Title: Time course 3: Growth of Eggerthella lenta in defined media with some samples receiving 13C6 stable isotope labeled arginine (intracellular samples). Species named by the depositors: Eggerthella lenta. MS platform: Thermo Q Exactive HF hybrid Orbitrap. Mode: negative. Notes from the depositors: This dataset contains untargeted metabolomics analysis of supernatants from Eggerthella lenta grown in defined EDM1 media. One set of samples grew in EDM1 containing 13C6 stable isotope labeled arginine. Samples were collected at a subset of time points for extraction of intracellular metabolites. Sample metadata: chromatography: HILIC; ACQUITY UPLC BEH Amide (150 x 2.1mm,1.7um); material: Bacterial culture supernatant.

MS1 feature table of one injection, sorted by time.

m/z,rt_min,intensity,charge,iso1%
61.998,7.40,1.7e4,-,-
101.937,7.40,1.4e4,-,-
100.916,7.41,1.4e5,-,-
165.894,7.41,6.0e4,-,-
229.874,7.41,4.2e4,-,-
133.924,7.41,3.1e4,-,-
183.934,7.41,3.1e4,-,-
201.906,7.41,2.7e4,-,-
277.877,7.41,2.3e4,-,-
101.924,7.41,1.9e4,-,-
130.051,7.42,1.4e5,-,-
328.810,7.42,8.1e4,1,26
144.930,7.42,6.4e4,-,-
160.936,7.42,5.1e4,-,-
219.846,7.42,4.7e4,-,-
274.891,7.42,4.5e4,-,-
90.988,7.42,4.2e4,-,-
180.067,7.42,3.7e4,-,-
101.915,7.42,2.0e4,-,-
173.922,7.42,1.5e4,-,-
119.023,7.42,1.5e4,-,-
196.895,7.42,1.5e4,-,-
336.892,7.42,1.4e4,-,-
114.934,7.44,1.8e5,-,-
200.859,7.44,1.2e5,-,-
153.869,7.44,8.6e4,-,-
100.938,7.44,7.0e4,-,-
257.819,7.44,6.5e4,-,-
216.854,7.44,6.5e4,-,-
161.914,7.44,5.0e4,-,-
199.851,7.44,3.9e4,-,-
294.831,7.44,3.2e4,1,32
119.947,7.44,3.2e4,-,-
212.911,7.44,3.1e4,-,-
135.903,7.44,1.8e4,-,-
238.870,7.44,1.7e4,-,-
255.927,7.44,1.4e4,-,-
255.822,7.45,8.3e4,-,-
275.880,7.45,6.1e4,-,-
201.859,7.45,3.1e4,-,-
221.843,7.45,3.1e4,-,-
224.909,7.45,2.9e4,-,-
315.834,7.45,2.0e4,-,-
317.830,7.45,2.0e4,-,-
234.820,7.45,1.7e4,-,-
173.931,7.45,1.6e4,-,-
115.943,7.46,1.9e5,-,-
144.955,7.46,1.2e5,1,13
267.848,7.46,5.1e4,-,-
244.849,7.46,4.1e4,-,-
194.924,7.46,2.9e4,-,-
134.923,7.46,2.8e4,-,-
289.886,7.46,2.1e4,-,-
311.834,7.46,1.8e4,-,-
215.033,7.46,1.6e4,-,-
195.914,7.46,1.4e4,-,-
216.877,7.47,2.1e4,-,-
313.837,7.47,2.0e4,-,-
268.878,7.47,1.4e4,-,-
144.893,7.49,7.0e4,-,-
223.909,7.51,1.4e5,-,-
155.866,7.51,6.2e4,-,-
143.916,7.51,5.2e4,-,-
214.880,7.51,4.8e4,-,-
259.816,7.51,2.4e4,-,-
100.940,7.51,2.4e4,-,-
174.887,7.51,2.0e4,-,-
215.869,7.51,1.9e4,-,-
144.935,7.51,1.7e4,-,-
344.878,7.51,1.4e4,-,-
163.897,7.52,2.0e5,-,-
177.903,7.52,1.7e5,-,-
215.877,7.52,1.3e5,-,-
312.836,7.52,1.0e5,-,-
265.851,7.52,7.7e4,-,-
134.865,7.52,6.7e4,-,-
258.916,7.52,6.5e4,-,-
192.911,7.52,4.0e4,-,-
171.911,7.52,3.5e4,-,-
169.834,7.52,3.4e4,-,-
325.863,7.52,3.1e4,-,-
192.900,7.52,2.8e4,-,-
229.901,7.52,2.7e4,-,-
342.878,7.52,2.6e4,-,-
121.905,7.52,2.4e4,-,-
174.956,7.52,2.4e4,-,-
126.881,7.52,2.4e4,-,-
117.021,7.52,2.3e4,-,-
147.927,7.52,2.1e4,-,-
167.837,7.52,2.0e4,-,-
207.919,7.52,1.7e4,-,-
234.872,7.52,1.7e4,-,-
168.836,7.53,1.6e4,-,-
217.866,7.53,1.4e4,-,-
100.930,7.54,4.3e4,-,-
102.949,7.54,3.2e4,-,-
83.931,7.54,2.6e4,-,-
353.896,7.54,2.1e4,-,-
189.932,7.54,1.7e4,-,-
172.868,7.54,1.7e4,-,-
146.939,7.55,1.8e5,-,-
273.891,7.55,1.2e5,-,-
285.909,7.55,1.2e5,1,9
335.891,7.55,1.1e5,-,-
239.903,7.55,9.6e4,-,-
192.929,7.55,7.2e4,-,-
132.868,7.55,7.1e4,-,-
180.900,7.55,6.8e4,-,-
115.926,7.55,6.6e4,-,-
102.957,7.55,6.3e4,-,-
184.916,7.55,6.3e4,-,-
100.939,7.55,3.4e4,-,-
196.903,7.55,3.3e4,-,-
170.871,7.55,3.1e4,-,-
178.903,7.55,3.0e4,-,-
136.910,7.55,2.9e4,-,-
136.863,7.55,2.7e4,-,-
119.924,7.55,2.6e4,-,-
237.871,7.55,2.5e4,-,-
188.933,7.55,2.4e4,-,-
164.957,7.55,2.3e4,-,-
260.916,7.55,2.3e4,-,-
90.934,7.55,2.2e4,-,-
98.972,7.55,2.1e4,-,-
256.847,7.55,1.8e4,-,-
236.929,7.55,1.4e4,-,-
115.945,7.56,1.3e5,1,12
195.906,7.56,1.2e5,-,-
144.957,7.56,6.5e4,-,-
95.976,7.56,3.4e4,-,-
403.879,7.56,2.4e4,-,-
240.871,7.56,2.3e4,-,-
208.935,7.56,1.9e4,-,-
211.886,7.56,1.9e4,-,-
299.919,7.56,1.7e4,-,-
206.906,7.56,1.5e4,-,-
410.865,7.56,1.4e4,-,-
100.953,7.58,5.2e4,-,-
172.958,7.60,9.5e4,-,-
133.051,7.60,6.7e4,-,-
115.917,7.60,4.9e4,-,-
218.964,7.60,4.6e4,-,-
264.028,7.60,3.0e4,-,-
117.042,7.60,2.9e4,-,-
144.932,7.60,1.5e4,-,-
284.087,7.61,2.1e4,-,-
332.016,7.61,2.1e4,-,-
116.997,7.61,1.9e4,-,-
236.002,7.61,1.8e4,-,-
192.890,7.61,1.6e4,-,-
189.889,7.61,1.6e4,-,-
316.042,7.62,2.2e5,1,12
188.056,7.62,1.1e5,1,11
383.123,7.62,8.5e4,-,-
190.888,7.62,5.0e4,-,-
180.067,7.62,4.3e4,-,-
188.888,7.62,2.6e4,-,-
184.890,7.62,2.5e4,-,-
400.003,7.62,2.2e4,-,-
186.888,7.62,1.8e4,-,-
655.074,7.62,1.6e4,-,-
270.036,7.62,1.6e4,-,-
279.992,7.62,1.6e4,-,-
452.017,7.64,8.6e4,1,14
384.029,7.64,7.9e4,1,12
94.981,7.64,5.5e4,-,-
520.004,7.64,4.2e4,-,-
226.989,7.64,3.5e4,-,-
156.030,7.64,1.5e4,-,-
587.992,7.65,3.1e4,-,-
655.979,7.65,3.0e4,-,-
723.967,7.65,2.7e4,-,-
442.069,7.65,1.9e4,-,-
406.011,7.65,1.5e4,-,-
255.133,7.66,2.1e4,-,-
217.102,7.66,1.5e4,-,-
217.996,7.66,1.4e4,-,-
520.911,7.67,2.1e5,1,11
307.000,7.67,1.8e5,1,9
588.898,7.67,1.1e5,1,13
184.059,7.67,9.5e4,-,-
216.997,7.67,6.0e4,-,-
328.982,7.67,2.9e4,-,-
724.874,7.67,2.8e4,-,-
258.999,7.67,2.7e4,-,-
442.975,7.67,2.3e4,-,-
792.861,7.67,2.2e4,-,-
84.991,7.67,1.9e4,-,-
791.955,7.67,1.9e4,-,-
400.055,7.67,1.5e4,-,-
656.886,7.69,6.0e4,-,-
288.078,7.69,5.0e4,-,-
145.931,7.69,3.6e4,-,-
214.003,7.69,3.4e4,-,-
153.997,7.69,3.0e4,-,-
173.007,7.69,3.0e4,-,-
374.987,7.69,2.9e4,-,-
283.985,7.69,2.7e4,-,-
170.013,7.69,1.7e4,-,-
305.004,7.69,1.6e4,-,-
396.969,7.69,1.5e4,-,-
112.981,7.70,5.3e4,-,-
444.045,7.70,3.3e4,-,-
298.063,7.70,2.8e4,-,-
398.040,7.70,2.2e4,-,-
133.931,7.70,2.1e4,-,-
130.051,7.71,1.9e5,1,16
103.920,7.71,1.6e5,-,-
216.099,7.71,1.4e5,-,-
146.046,7.71,1.1e5,-,-
87.925,7.71,1.1e5,-,-
286.062,7.71,1.1e5,1,16
181.072,7.71,7.8e4,-,-
217.005,7.71,6.8e4,-,-
258.979,7.71,3.1e4,-,-
202.989,7.71,3.0e4,-,-
468.897,7.71,2.9e4,-,-
536.885,7.71,2.6e4,-,-
128.062,7.71,2.5e4,-,-
214.989,7.71,2.4e4,-,-
374.907,7.71,2.1e4,-,-
162.077,7.71,1.7e4,-,-
253.117,7.71,1.6e4,-,-
604.872,7.71,1.6e4,-,-
328.037,7.72,2.1e5,1,12
399.110,7.72,1.5e5,1,16
443.100,7.72,1.3e5,1,21
187.072,7.72,7.7e4,-,-
401.126,7.72,6.9e4,-,-
182.043,7.72,6.2e4,-,-
328.056,7.72,5.6e4,-,-
374.063,7.72,5.1e4,-,-
213.981,7.72,4.9e4,-,-
209.067,7.72,4.6e4,-,-
156.078,7.72,4.2e4,-,-
104.928,7.72,3.7e4,-,-
160.062,7.72,3.7e4,-,-
397.094,7.72,3.6e4,-,-
212.989,7.72,3.6e4,-,-
284.047,7.72,3.4e4,-,-
449.148,7.72,3.3e4,-,-
443.120,7.72,3.3e4,-,-
199.994,7.72,2.7e4,-,-
342.874,7.72,1.6e4,-,-
304.985,7.72,1.6e4,-,-
89.941,7.72,1.4e4,-,-
442.030,7.72,1.4e4,-,-
516.189,7.73,8.6e4,1,31
514.174,7.73,4.2e4,-,-
196.979,7.73,3.2e4,-,-
188.000,7.73,3.2e4,-,-
372.063,7.73,2.3e4,-,-
101.024,7.73,2.0e4,-,-
372.973,7.73,1.5e4,-,-
119.035,7.74,2.0e5,-,-
303.005,7.74,6.3e4,-,-
326.904,7.74,4.9e4,-,-
259.987,7.74,4.8e4,-,-
289.957,7.74,4.7e4,-,-
300.990,7.74,4.1e4,-,-
264.935,7.74,3.8e4,-,-
400.909,7.74,3.4e4,-,-
306.919,7.74,3.4e4,-,-
238.932,7.74,3.3e4,-,-
286.957,7.74,3.2e4,-,-
283.958,7.74,3.1e4,-,-
291.959,7.74,2.3e4,-,-
288.958,7.74,2.2e4,-,-
158.046,7.74,2.1e4,-,-
165.023,7.74,2.0e4,-,-
128.063,7.74,1.9e4,-,-
128.010,7.74,1.8e4,-,-
116.997,7.74,1.8e4,-,-
271.016,7.74,1.7e4,-,-
236.999,7.74,1.7e4,-,-
179.056,7.74,1.6e4,-,-
395.962,7.74,1.6e4,-,-
442.895,7.74,1.5e4,-,-
143.035,7.74,1.5e4,-,-
197.000,7.74,1.5e4,-,-
198.994,7.75,2.2e5,-,-
134.895,7.75,1.5e5,-,-
243.060,7.75,7.6e4,-,-
202.935,7.75,6.0e4,-,-
171.932,7.75,4.8e4,-,-
332.922,7.75,4.3e4,-,-
357.064,7.75,4.1e4,-,-
120.012,7.75,3.9e4,-,-
394.891,7.75,3.9e4,-,-
112.999,7.75,3.7e4,-,-
287.956,7.75,3.5e4,-,-
311.048,7.75,2.7e4,-,-
320.891,7.75,2.3e4,-,-
117.056,7.75,2.2e4,-,-
285.957,7.75,2.1e4,-,-
219.950,7.75,1.7e4,-,-
192.890,7.75,1.5e4,-,-
201.958,7.77,3.8e4,-,-
130.937,7.77,1.7e4,-,-
164.035,7.77,1.7e4,-,-
96.009,7.77,1.7e4,-,-
163.061,7.77,1.5e4,-,-
146.082,7.78,6.4e4,-,-
211.001,7.78,4.8e4,-,-
171.947,7.78,4.8e4,-,-
225.898,7.78,3.1e4,-,-
175.925,7.78,3.0e4,-,-
331.996,7.78,2.9e4,-,-
136.863,7.78,2.6e4,-,-
90.988,7.79,5.3e4,-,-
262.002,7.79,4.3e4,-,-
260.050,7.79,3.8e4,-,-
269.995,7.79,1.9e4,-,-
217.044,7.79,1.8e4,-,-
144.893,7.80,4.4e4,-,-
133.067,7.80,3.3e4,-,-
229.953,7.80,2.8e4,-,-
147.927,7.80,2.2e4,-,-
148.033,7.80,2.2e4,-,-
252.904,7.80,2.2e4,-,-
158.939,7.80,1.8e4,-,-
61.980,7.80,1.8e4,-,-
123.009,7.80,1.7e4,-,-
141.031,7.80,1.6e4,-,-
256.001,7.80,1.6e4,-,-
143.054,7.80,1.4e4,-,-
115.944,7.81,1.0e5,-,-
91.020,7.81,5.1e4,-,-
202.036,7.81,3.0e4,-,-
181.029,7.81,2.6e4,-,-
231.998,7.81,1.4e4,-,-
147.000,7.81,1.4e4,-,-
105.019,7.83,1.2e5,-,-
259.996,7.84,6.7e4,-,-
159.041,7.84,4.8e4,-,-
243.006,7.84,3.0e4,-,-
97.041,7.84,1.9e4,-,-
147.041,7.85,3.2e4,-,-
217.094,7.86,1.8e5,-,-
118.924,7.86,1.0e5,-,-
115.898,7.86,9.9e4,-,-
174.088,7.86,7.3e4,-,-
280.090,7.86,7.1e4,-,-
100.916,7.86,6.2e4,-,-
274.998,7.86,5.9e4,-,-
131.083,7.86,3.3e4,-,-
164.957,7.86,2.8e4,-,-
144.917,7.86,2.6e4,-,-
285.082,7.86,2.5e4,-,-
100.930,7.86,2.3e4,-,-
189.921,7.86,1.7e4,-,-
237.871,7.86,1.5e4,-,-
105.019,7.87,1.7e5,-,-
174.926,7.87,9.2e4,-,-
273.891,7.87,7.4e4,-,-
195.906,7.87,5.7e4,-,-
144.957,7.87,5.2e4,-,-
184.916,7.87,5.2e4,-,-
202.929,7.87,5.1e4,-,-
285.909,7.87,3.5e4,-,-
104.954,7.87,2.5e4,-,-
274.891,7.87,2.0e4,-,-
128.072,7.87,1.7e4,-,-
135.011,7.87,1.5e4,-,-
224.909,7.88,1.8e4,-,-
115.943,7.89,9.5e4,-,-
189.932,7.89,1.5e4,-,-
114.934,7.91,1.1e5,-,-
115.926,7.91,5.6e4,-,-
183.934,7.91,1.9e4,-,-
146.939,7.92,1.8e5,-,-
223.909,7.92,9.5e4,-,-
165.894,7.92,5.7e4,-,-
312.837,7.92,4.1e4,-,-
132.900,7.92,3.2e4,-,-
144.930,7.92,3.0e4,-,-
256.847,7.92,2.3e4,-,-
115.927,7.92,2.2e4,-,-
328.811,7.92,2.0e4,-,-
174.887,7.92,1.8e4,-,-
136.910,7.92,1.6e4,-,-
168.030,7.92,1.4e4,-,-
118.051,7.93,2.2e5,-,-
98.939,7.93,1.9e5,-,-
130.051,7.93,1.6e5,-,-
177.903,7.93,1.1e5,-,-
115.897,7.93,1.1e5,-,-
174.041,7.93,8.6e4,-,-
160.936,7.93,7.3e4,-,-
100.915,7.93,6.3e4,-,-
144.891,7.93,5.2e4,-,-
115.916,7.93,4.8e4,-,-
229.901,7.93,4.5e4,-,-
208.002,7.93,3.4e4,-,-
172.025,7.93,3.0e4,-,-
188.933,7.93,2.9e4,-,-
144.917,7.93,2.8e4,-,-
203.104,7.93,2.7e4,-,-
235.021,7.93,2.7e4,-,-
275.880,7.93,2.4e4,-,-
